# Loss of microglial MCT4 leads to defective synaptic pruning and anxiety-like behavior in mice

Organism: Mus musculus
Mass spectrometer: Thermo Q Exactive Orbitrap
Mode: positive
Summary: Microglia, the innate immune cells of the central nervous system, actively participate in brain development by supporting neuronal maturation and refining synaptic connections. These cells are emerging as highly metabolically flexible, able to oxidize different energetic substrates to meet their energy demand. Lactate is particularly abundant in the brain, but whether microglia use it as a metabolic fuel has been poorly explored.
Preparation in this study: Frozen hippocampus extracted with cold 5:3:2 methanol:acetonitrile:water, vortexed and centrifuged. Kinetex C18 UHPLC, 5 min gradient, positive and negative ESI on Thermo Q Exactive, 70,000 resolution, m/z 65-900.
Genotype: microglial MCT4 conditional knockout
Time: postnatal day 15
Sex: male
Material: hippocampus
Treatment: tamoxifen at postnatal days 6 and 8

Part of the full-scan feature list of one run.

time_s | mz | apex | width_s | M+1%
119 | 122.925 | 1.8e4 | 2 | -
119 | 66.034 | 8.7e3 | 2 | -
119 | 606.377 | 5.6e3 | 3 | -
119 | 372.311 | 1.5e5 | 3 | 27
119 | 86.097 | 2.3e4 | 2 | -
119 | 74.071 | 2.2e4 | 2 | -
119 | 106.951 | 1.3e4 | 2 | -
119 | 173.079 | 8.0e3 | 3 | -
119 | 394.743 | 6.5e3 | 2 | -
120 | 149.024 | 1.4e5 | 2 | -
120 | 246.152 | 1.1e5 | 2 | 13
120 | 388.227 | 8.3e4 | 2 | 25
120 | 217.105 | 1.0e4 | 2 | -
120 | 812.045 | 6.8e3 | 2 | -
120 | 163.076 | 2.8e4 | 3 | -
120 | 261.110 | 2.1e4 | 2 | -
120 | 136.022 | 9.5e3 | 2 | -
121 | 239.128 | 2.2e4 | 2 | -
121 | 228.196 | 4.6e4 | 2 | -
121 | 81.505 | 1.3e4 | 7 | -
121 | 89.617 | 8.9e3 | 6 | -
121 | 87.175 | 4.2e3 | 7 | -
121 | 172.976 | 2.8e3 | 4 | -
121 | 796.619 | 2.2e3 | 7 | -
121 | 760.697 | 2.2e3 | 4 | -
122 | 223.064 | 5.1e4 | 2 | -
122 | 331.217 | 2.4e3 | 3 | -
122 | 823.543 | 2.8e3 | 3 | -
123 | 331.248 | 1.0e4 | 2 | -
123 | 496.340 | 1.2e5 | 4 | 26
123 | 307.227 | 2.2e4 | 3 | -
123 | 84.395 | 5.0e3 | 4 | -
123 | 360.275 | 3.8e3 | 3 | -
123 | 81.729 | 3.2e3 | 5 | -
123 | 381.330 | 1.9e3 | 5 | -
124 | 89.507 | 3.2e4 | 2 | -
124 | 90.065 | 1.7e4 | 7 | -
124 | 289.216 | 1.3e4 | 2 | -
124 | 87.399 | 7.8e3 | 6 | -
124 | 90.177 | 7.3e3 | 4 | -
124 | 78.503 | 5.4e3 | 4 | -
124 | 404.222 | 4.4e3 | 3 | -
124 | 518.322 | 3.5e3 | 4 | -
124 | 407.261 | 2.9e3 | 6 | -
124 | 89.953 | 2.8e3 | 4 | -
124 | 421.771 | 2.7e3 | 7 | -
124 | 189.053 | 2.5e3 | 4 | -
124 | 793.594 | 2.3e3 | 6 | -
124 | 92.843 | 2.0e3 | 11 | -
124 | 87.286 | 1.9e3 | 7 | -
124 | 225.196 | 3.9e4 | 2 | -
124 | 415.764 | 2.9e3 | 4 | -
125 | 158.154 | 6.9e4 | 2 | -
125 | 267.174 | 1.1e4 | 3 | -
125 | 775.606 | 2.2e3 | 11 | -
125 | 842.570 | 2.0e3 | 4 | -
125 | 90.526 | 2.0e3 | 8 | -
125 | 814.057 | 2.0e3 | 4 | -
125 | 415.212 | 1.5e5 | 2 | -
125 | 113.071 | 2.9e4 | 2 | -
125 | 117.066 | 1.2e4 | 2 | -
125 | 602.273 | 6.7e3 | 4 | 25
125 | 284.295 | 3.2e3 | 8 | -
126 | 185.024 | 2.3e3 | 6 | -
126 | 91.006 | 1.9e3 | 4 | -
126 | 812.523 | 2.4e4 | 6 | 49
126 | 122.071 | 9.1e3 | 5 | -
126 | 84.395 | 3.4e3 | 2 | -
126 | 180.045 | 2.3e3 | 7 | -
126 | 134.072 | 2.2e3 | 7 | -
126 | 111.541 | 1.9e3 | 4 | -
127 | 424.778 | 2.7e3 | 8 | -
127 | 359.241 | 2.0e3 | 4 | -
127 | 260.168 | 6.4e3 | 2 | -
127 | 268.227 | 5.5e3 | 2 | -
128 | 140.082 | 8.8e4 | 4 | -
128 | 117.066 | 1.5e4 | 2 | -
128 | 75.055 | 6.0e3 | 2 | -
128 | 374.319 | 2.7e3 | 5 | -
128 | 364.358 | 2.0e3 | 5 | -
128 | 81.045 | 3.6e4 | 2 | -
128 | 113.071 | 3.4e4 | 2 | -
128 | 179.093 | 1.7e4 | 2 | -
128 | 223.064 | 8.3e3 | 2 | -
128 | 84.044 | 6.9e3 | 2 | -
128 | 823.545 | 1.7e3 | 6 | -
129 | 278.248 | 4.0e3 | 3 | -
129 | 227.064 | 3.5e4 | 2 | -
129 | 814.537 | 7.7e3 | 6 | 56
129 | 84.731 | 5.6e3 | 7 | -
129 | 89.841 | 4.4e3 | 4 | -
129 | 84.395 | 2.8e3 | 3 | -
129 | 341.251 | 2.7e3 | 10 | -
129 | 409.259 | 2.6e3 | 2 | -
129 | 421.266 | 2.3e3 | 9 | -
129 | 433.725 | 1.9e3 | 6 | -
130 | 281.248 | 5.0e3 | 3 | -
130 | 89.617 | 3.8e3 | 3 | -
130 | 105.042 | 1.1e5 | 3 | -
130 | 104.107 | 6.1e4 | 3 | 6
